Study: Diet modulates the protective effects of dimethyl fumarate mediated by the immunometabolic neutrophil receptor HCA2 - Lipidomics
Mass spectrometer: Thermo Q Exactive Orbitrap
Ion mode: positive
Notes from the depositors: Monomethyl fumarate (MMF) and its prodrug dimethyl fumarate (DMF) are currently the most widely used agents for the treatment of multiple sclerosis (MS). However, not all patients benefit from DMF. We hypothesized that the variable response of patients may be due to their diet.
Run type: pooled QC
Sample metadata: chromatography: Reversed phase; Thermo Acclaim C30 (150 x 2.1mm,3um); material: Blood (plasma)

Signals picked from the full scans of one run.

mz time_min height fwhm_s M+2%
1047.2207 7.51 1.5e5 23 -
831.6544 7.51 1.4e5 14 -
834.5222 7.51 1.3e5 12 -
693.4450 7.51 1.1e5 13 -
760.1995 7.51 9.5e4 10 94
777.5862 7.51 8.6e4 10 -
848.5766 7.51 8.6e4 18 -
820.5065 7.53 1.6e6 15 13
623.5026 7.53 7.6e5 11 13
798.5629 7.53 5.3e5 15 -
900.5583 7.53 3.4e5 11 -
888.4908 7.53 3.3e5 15 -
905.5170 7.53 2.8e5 10 -
1474.8398 7.53 2.7e5 10 -
956.4799 7.53 2.5e5 12 -
1491.8642 7.53 2.2e5 10 35
927.4962 7.53 2.2e5 11 -
1024.4672 7.53 1.9e5 12 -
1092.4574 7.53 1.4e5 11 -
784.5681 7.53 1.4e5 13 -
884.5359 7.53 1.2e5 17 -
883.5320 7.53 1.1e5 10 -
468.3563 7.53 9.7e4 7 -
749.5556 7.56 2.1e5 19 -
1024.7059 7.56 2.1e5 20 -
1496.8223 7.56 2.0e5 8 -
485.3590 7.56 1.5e5 6 -
810.5977 7.56 1.5e5 21 -
801.5813 7.56 1.2e5 36 -
946.4512 7.56 1.1e5 6 -
1038.4849 7.56 1.0e5 13 -
1160.4499 7.56 1.0e5 17 -
712.4922 7.56 9.7e4 10 -
789.5872 7.59 9.6e4 10 -
444.9283 7.59 9.0e4 37 -
1003.1934 7.61 2.9e5 20 -
824.5784 7.61 1.9e5 42 -
689.1483 7.61 1.6e5 21 -
826.5345 7.63 1.1e6 14 -
721.5848 7.63 1.0e6 12 15
826.5919 7.63 3.4e5 18 -
1227.7540 7.63 2.9e5 12 -
1249.7378 7.63 2.5e5 8 -
1118.4721 7.63 1.8e5 16 -
674.4732 7.63 1.3e5 13 -
649.5170 7.63 1.1e5 8 -
711.5401 7.67 3.7e6 13 10
846.5214 7.67 3.6e6 18 14
792.5522 7.67 2.9e6 13 15
880.5826 7.67 8.8e5 11 22
914.5093 7.67 5.8e5 16 21
756.4966 7.67 3.7e5 16 -
743.5686 7.67 3.2e5 11 -
700.2331 7.67 1.5e5 8 -
809.6827 7.67 1.3e5 10 -
931.4964 7.67 1.2e5 13 -
835.6016 7.67 9.9e4 13 -
803.6024 7.70 7.4e5 13 -
863.5105 7.70 5.8e5 34 -
794.5097 7.70 4.8e5 20 35
814.5345 7.70 4.8e5 11 -
982.4950 7.70 4.2e5 16 -
788.5198 7.70 4.1e5 10 -
1050.4830 7.70 3.4e5 13 31
980.6801 7.70 3.3e5 21 -
836.4942 7.70 3.2e5 16 -
1002.6934 7.70 3.0e5 20 -
825.5851 7.70 2.9e5 18 -
1534.0764 7.70 2.3e5 16 82
719.4601 7.70 1.7e5 26 -
996.5149 7.70 1.4e5 8 -
805.6138 7.70 1.1e5 16 -
940.5630 7.70 1.0e5 13 -
844.5224 7.73 1.0e6 13 -
806.6465 7.73 9.4e5 15 -
806.6310 7.73 6.7e5 13 -
1584.0971 7.73 6.5e5 14 -
756.4812 7.73 5.7e5 19 -
738.5043 7.73 5.6e5 10 -
1612.1274 7.73 4.7e5 8 -
549.4869 7.73 4.1e5 10 -
756.6096 7.73 4.0e5 15 -
445.3667 7.73 2.5e5 23 -
864.6188 7.73 2.5e5 13 -
1231.8326 7.73 2.3e5 8 -
1206.8266 7.73 2.3e5 12 -
597.4855 7.73 2.1e5 12 -
1512.0961 7.73 1.9e5 12 -
1181.8157 7.73 1.8e5 17 -
814.6022 7.73 1.7e5 15 -
1042.4624 7.73 1.4e5 12 -
1090.4698 7.73 1.4e5 11 -
928.5275 7.73 1.1e5 19 -
862.4941 7.73 1.1e5 19 -
1182.5044 7.73 9.2e4 8 -
913.5262 7.77 1.1e6 12 -
964.5233 7.77 1.1e6 14 16
1634.1104 7.77 6.8e5 12 51
734.5751 7.77 6.3e5 10 14
1032.5116 7.77 6.1e5 15 -
